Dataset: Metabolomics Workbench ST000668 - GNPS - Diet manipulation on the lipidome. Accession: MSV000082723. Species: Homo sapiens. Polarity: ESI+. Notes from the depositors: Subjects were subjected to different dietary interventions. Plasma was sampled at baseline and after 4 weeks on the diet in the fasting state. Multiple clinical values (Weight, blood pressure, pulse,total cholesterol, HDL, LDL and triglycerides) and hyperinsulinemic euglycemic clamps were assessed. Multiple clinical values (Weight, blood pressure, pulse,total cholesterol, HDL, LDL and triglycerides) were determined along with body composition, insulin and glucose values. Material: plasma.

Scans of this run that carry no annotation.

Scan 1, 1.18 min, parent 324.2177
[
149.0237|25
198.9916|11
205.0900|17
214.1528|6
217.0146|6
219.0632|6
240.2348|9
241.0366|39
245.0793|25
247.1317|6
259.0467|13
263.9914|16
265.1248|10
277.0063|10
279.0954|10
284.2271|14
289.2194|7
300.9960|10
301.1403|100
301.8818|25
302.1602|11
302.6916|35
303.7508|7
319.0580|11
324.2210|24
]

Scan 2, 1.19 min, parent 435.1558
[
135.0805|13
145.0992|5
171.1177|5
199.1088|6
207.1000|30
217.1227|4
263.1263|30
299.1616|4
301.1353|6
397.2003|100
399.2022|9
399.3296|4
435.1559|34
]

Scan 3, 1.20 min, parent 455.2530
[
59.0627|56
171.1177|6
207.1005|24
263.1255|31
301.1465|6
397.2015|100
399.0244|4
399.2007|16
399.2443|4
399.3289|17
423.3300|8
435.1564|43
440.3510|12
455.2481|9
]

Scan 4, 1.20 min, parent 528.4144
[
184.0728|100
397.1989|20
435.1569|13
502.3305|4
520.3397|98
]

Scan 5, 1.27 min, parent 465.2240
[
133.0632|11
145.1001|13
159.0202|21
165.0894|6
171.1170|13
189.1252|8
205.1219|7
215.0801|5
227.1261|34
321.2078|5
339.2401|18
342.2347|12
356.2761|7
356.3032|11
371.1974|100
405.1682|31
465.2224|71
]

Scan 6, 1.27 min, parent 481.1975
[
133.0620|7
145.0996|6
159.0177|17
165.0904|8
205.1310|7
215.0778|6
227.1271|12
342.2425|5
356.2853|9
371.1957|74
405.1628|33
465.2222|100
465.2858|6
481.2003|44
]

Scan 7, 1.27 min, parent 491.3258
[
133.0662|6
145.1100|5
159.0191|16
165.0916|7
184.0769|10
189.1254|12
227.1286|12
233.1129|10
301.1364|4
356.2798|8
371.1985|78
405.1632|66
448.1918|4
465.1965|6
465.2241|87
481.1972|100
]

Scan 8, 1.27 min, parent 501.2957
[
59.0626|100
159.0164|4
184.0713|7
184.0910|4
205.1220|4
215.0840|6
219.0723|6
227.1274|9
356.2770|6
371.1978|43
405.1657|19
405.1834|13
465.2204|85
465.3658|4
481.1956|39
491.3228|37
491.3635|8
501.2944|30
]

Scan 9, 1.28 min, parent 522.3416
[
125.0002|5
184.0721|41
185.0754|22
186.0789|8
189.1257|3
215.0799|3
227.1261|11
233.1184|4
301.1364|5
356.2766|13
371.1973|28
405.1622|32
456.2578|3
465.2208|62
465.3467|4
481.1942|50
491.3199|35
501.2960|37
501.4037|7
504.3302|10
522.3425|100
]

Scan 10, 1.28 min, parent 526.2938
[
184.0728|36
185.0743|15
186.0763|10
356.2801|6
371.1947|21
385.2704|14
405.1666|14
465.2284|35
481.1973|39
491.2459|5
491.3225|11
501.2910|27
504.3248|4
508.2841|5
522.3423|100
526.2873|43
]

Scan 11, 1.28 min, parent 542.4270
[
104.1072|6
146.9808|17
184.0734|11
337.2732|13
371.1981|10
371.2277|8
385.2722|12
405.1679|7
465.2245|17
481.1989|13
483.2469|100
491.3221|10
501.2935|13
522.3431|56
526.2908|29
542.4221|32
]

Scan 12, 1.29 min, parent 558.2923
[
483.2473|41
499.2232|7
522.3439|9
526.2913|5
542.3201|100
542.4252|9
558.2940|31
]

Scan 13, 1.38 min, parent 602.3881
[
184.0721|14
526.3249|5
544.3359|71
550.3252|6
568.3355|100
]

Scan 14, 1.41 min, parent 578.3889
[
184.0722|14
337.2729|10
478.2986|33
502.3272|5
520.3393|100
578.3906|11
]

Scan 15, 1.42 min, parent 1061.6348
[
184.0720|6
478.3049|5
483.2454|7
502.3271|6
520.3378|100
542.3196|59
543.3226|8
578.3902|11
]

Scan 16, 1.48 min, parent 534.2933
[
146.9810|10
184.0722|23
313.2746|15
459.2469|31
485.3486|5
496.3378|73
502.2933|10
502.3757|9
518.3182|100
534.2934|19
]

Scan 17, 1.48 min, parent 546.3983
[
146.9810|6
184.0721|66
313.2709|20
361.2788|5
459.2469|41
475.2181|8
485.3530|5
496.3371|85
502.2888|13
502.3724|10
518.3193|100
529.3702|11
534.2924|30
]

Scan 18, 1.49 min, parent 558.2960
[
184.0723|47
313.2766|8
459.2466|21
475.2191|7
485.3510|4
496.3391|46
499.2193|11
502.2946|5
502.3771|6
518.3196|63
523.4255|5
528.3448|5
529.3728|8
534.2931|19
546.3513|100
558.2919|58
]

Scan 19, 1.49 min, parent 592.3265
[
119.0855|11
184.0723|33
459.2435|11
496.3381|30
499.2218|12
502.3697|6
518.3195|37
528.3448|4
533.2644|7
534.2935|10
546.3499|47
546.3932|15
547.2712|9
552.3435|6
558.2930|61
570.3535|100
592.3321|47
]

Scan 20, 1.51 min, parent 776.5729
[
133.0851|4
459.2768|5
547.3300|15
591.3572|6
644.4915|27
732.5441|100
776.5707|57
]

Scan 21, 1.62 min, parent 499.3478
[
59.0618|11
87.1026|4
124.9982|7
133.0667|16
149.0234|89
159.1163|67
165.1025|6
167.0348|13
177.1103|8
184.0714|18
185.0773|10
186.0744|16
189.1238|32
189.1400|6
205.1304|7
209.0819|17
279.0709|5
279.1601|15
309.1816|5
355.1432|12
372.2061|6
391.2827|9
391.2994|21
423.4106|9
441.3119|10
458.3527|31
499.3481|100
]

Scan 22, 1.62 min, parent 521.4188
[
133.0855|5
177.1117|5
184.0736|4
327.2016|47
495.3871|8
499.3448|8
512.4148|100
]

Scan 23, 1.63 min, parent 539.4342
[
184.0726|7
327.2003|45
495.3893|8
499.3447|9
512.4144|100
521.3417|25
]

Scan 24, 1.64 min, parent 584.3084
[
371.2267|26
509.2617|15
512.4148|10
539.4100|6
544.3347|5
556.4388|100
568.3351|35
584.3098|5
]

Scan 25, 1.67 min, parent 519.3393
[
104.1066|5
146.9815|7
313.2732|10
314.2770|5
459.2482|100
460.2516|70
]

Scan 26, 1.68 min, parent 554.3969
[
184.0731|14
475.2199|6
478.3272|6
496.3398|100
522.3542|10
534.2949|35
554.3917|8
]

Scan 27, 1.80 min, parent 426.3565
[
85.0290|6
133.0854|11
177.1124|7
195.1223|20
239.1480|100
363.3124|18
380.3383|8
385.2903|22
407.3362|38
424.3627|66
426.3571|65
]

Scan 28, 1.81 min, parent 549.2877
[
195.1214|5
239.1492|35
363.3098|9
385.2924|14
407.3334|21
424.3649|41
426.3586|65
429.3176|100
549.2910|4
]

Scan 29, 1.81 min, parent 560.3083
[
239.1474|27
363.3073|8
385.2945|18
407.3352|24
424.3615|32
426.3581|54
429.3180|89
501.2356|11
549.2890|12
560.3078|100
]

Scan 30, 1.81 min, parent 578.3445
[
119.0856|4
195.1246|5
239.1488|19
363.3115|7
380.3383|6
385.2960|13
407.3419|18
424.3609|29
426.3575|52
429.3168|78
501.2417|14
549.2875|11
560.3105|100
560.4027|5
578.3441|14
]

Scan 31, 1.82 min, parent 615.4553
[
133.0845|15
177.1114|10
195.1226|4
239.1467|19
363.3064|8
385.2930|5
385.3105|4
407.3350|17
415.2524|15
416.2592|15
424.3615|26
426.3568|45
429.3167|76
501.2375|23
533.2820|4
560.3084|100
560.4108|5
578.3370|24
578.4919|5
]

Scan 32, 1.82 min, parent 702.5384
[
89.0600|1
133.0855|5
177.1119|3
407.3344|1
415.2531|2
416.2593|2
424.3644|2
426.3564|3
429.3178|5
501.2384|1
503.3060|14
560.3093|6
578.3421|1
615.4728|22
685.5091|1
702.5367|100
]

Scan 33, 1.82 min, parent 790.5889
[
133.0853|5
177.1114|4
503.3054|17
591.3570|10
615.4717|15
702.5355|100
790.5878|92
]

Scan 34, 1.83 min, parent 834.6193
[
503.3040|6
591.3553|14
615.4747|7
702.5317|49
790.5876|100
834.6149|36
]

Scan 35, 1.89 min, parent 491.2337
[
117.0117|6
147.0238|8
151.0954|66
159.0295|5
165.0314|18
183.0418|24
197.0771|8
220.1237|17
223.1477|5
229.0030|44
235.1485|44
237.1611|7
319.1987|18
319.2838|11
319.3007|16
331.1411|12
336.1740|4
336.3156|19
337.2068|74
351.2260|8
379.1136|6
379.2090|6
379.2510|38
435.1684|100
448.3510|4
465.2182|9
491.2358|6
]

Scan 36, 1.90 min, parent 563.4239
[
184.0734|38
504.3453|11
522.3547|100
563.4271|9
]

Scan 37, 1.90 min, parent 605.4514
[
184.0723|10
325.2104|16
504.3466|12
522.3539|100
563.4292|16
572.3694|13
572.4620|16
]

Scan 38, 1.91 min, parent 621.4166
[
415.2529|26
614.4841|100
621.4152|11
]

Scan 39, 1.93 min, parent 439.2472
[
119.0824|5
133.0644|8
135.0815|18
263.1284|8
319.1941|30
325.2111|35
337.2050|52
337.2310|5
376.3189|100
379.2152|15
379.2513|6
]

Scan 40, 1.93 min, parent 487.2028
[
133.0644|8
133.1100|6
135.0800|11
149.0954|5
207.1249|5
219.0534|7
239.1465|7
240.1532|5
319.1906|29
325.2139|24
337.2027|100
353.1238|13
355.2104|13
376.3137|83
376.3372|9
379.2290|14
379.2491|29
379.2781|8
422.3535|5
439.2354|31
439.2614|13
487.1972|55
]

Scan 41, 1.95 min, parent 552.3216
[
339.2892|5
473.2628|12
485.2622|41
523.3572|23
531.2729|10
532.3363|26
544.3350|100
548.3118|14
548.3661|14
]

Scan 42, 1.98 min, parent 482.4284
[
89.0603|5
133.0855|21
177.1115|11
235.1468|5
283.1750|100
431.3117|15
465.3774|23
]

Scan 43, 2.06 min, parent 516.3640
[
124.9994|4
184.0728|74
327.2890|6
492.3451|18
510.3545|100
516.3607|5
]

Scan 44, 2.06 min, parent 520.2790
[
184.0716|34
327.2894|4
492.3465|14
503.2541|6
510.3547|100
516.3635|8
]

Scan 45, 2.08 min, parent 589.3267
[
59.0625|19
119.0851|3
263.1273|5
397.1995|5
411.1794|2
531.2742|38
576.3313|58
589.3273|100
]

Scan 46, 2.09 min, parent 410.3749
[
59.0624|98
135.1157|6
137.1304|8
193.1935|4
335.2931|50
352.3195|100
410.3798|17
]

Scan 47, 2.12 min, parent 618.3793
[
88.1131|30
473.2635|19
511.3597|4
531.2748|2
532.2753|3
532.3365|40
547.2691|33
547.3610|7
618.3780|100
]

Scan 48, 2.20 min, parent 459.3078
[
147.0196|8
165.0307|13
195.1226|16
292.9849|7
301.2090|5
313.2058|8
317.1854|6
321.0289|29
331.2146|6
333.2480|50
335.0332|5
355.2533|5
373.2662|6
375.2599|24
375.2935|16
377.0908|88
377.1989|16
377.2660|16
377.3106|31
381.0867|5
395.2050|8
399.3331|6
415.3099|5
417.3094|18
417.3378|7
437.1484|6
437.2568|20
459.3060|100
]

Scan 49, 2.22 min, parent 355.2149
[
295.1966|36
313.2075|100
331.2146|91
355.2126|10
]

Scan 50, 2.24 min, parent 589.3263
[
59.0631|17
263.1275|2
397.2017|3
411.1794|1
531.2739|19
553.2542|8
576.3312|27
589.3279|100
]

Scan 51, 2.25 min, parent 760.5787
[
531.2742|7
547.3312|4
576.3290|10
589.3262|100
589.4369|6
760.5750|37
]
